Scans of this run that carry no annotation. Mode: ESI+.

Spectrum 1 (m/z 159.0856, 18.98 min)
149.9214  1.00 | 141.9447  0.48 | 115.0150  0.45 | 113.0069  0.32 | 139.9173  0.29 | 140.9008  0.28 | 135.9525  0.18 | 147.9177  0.18 | 100.0248  0.13 | 148.9596  0.11 | 111.9477  0.11 | 146.8429  0.09

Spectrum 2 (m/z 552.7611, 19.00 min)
361.8874  1.00 | 491.1962  0.24 | 362.8537  0.14 | 523.6973  0.14 | 523.1133  0.14 | 492.0569  0.13 | 522.1198  0.12 | 490.3099  0.12 | 493.5518  0.12 | 495.5094  0.11 | 359.8898  0.10 | 492.9247  0.10 | 494.0264  0.09 | 522.7831  0.09 | 492.4373  0.09 | 494.7026  0.09 | 523.3856  0.09 | 490.8223  0.09

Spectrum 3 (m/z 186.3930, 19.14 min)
142.9444  1.00 | 141.0208  0.86 | 158.9887  0.69 | 157.8347  0.69 | 159.8966  0.52 | 184.8368  0.52 | 143.8942  0.49 | 154.8624  0.48 | 135.9357  0.46 | 113.0085  0.42 | 160.9295  0.37 | 163.8709  0.36 | 181.9910  0.32 | 161.8633  0.30 | 176.9905  0.26 | 157.0532  0.25 | 141.8495  0.24

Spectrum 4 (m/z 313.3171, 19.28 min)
123.1107  1.00 | 311.7605  0.88 | 257.1541  0.82 | 109.1075  0.76 | 149.1466  0.65 | 137.0819  0.50 | 293.1286  0.46 | 296.3040  0.44 | 293.9256  0.39 | 302.8969  0.33 | 285.1461  0.32 | 121.0841  0.32 | 255.2330  0.32 | 310.2406  0.31 | 253.0862  0.30 | 292.7609  0.30 | 105.0799  0.30 | 271.1786  0.28

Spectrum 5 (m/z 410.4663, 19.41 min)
392.6782  1.00 | 368.6469  0.74 | 289.0074  0.59 | 182.9602  0.49

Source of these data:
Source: Fungi
Instrument: amaZon X
Preparation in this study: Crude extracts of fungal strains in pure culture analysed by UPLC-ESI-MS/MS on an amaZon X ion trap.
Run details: setting: root endosphere isolate; method: UPLC-ESI-MS/MS, amaZon X; material: crude extract of pure fungal culture
Project: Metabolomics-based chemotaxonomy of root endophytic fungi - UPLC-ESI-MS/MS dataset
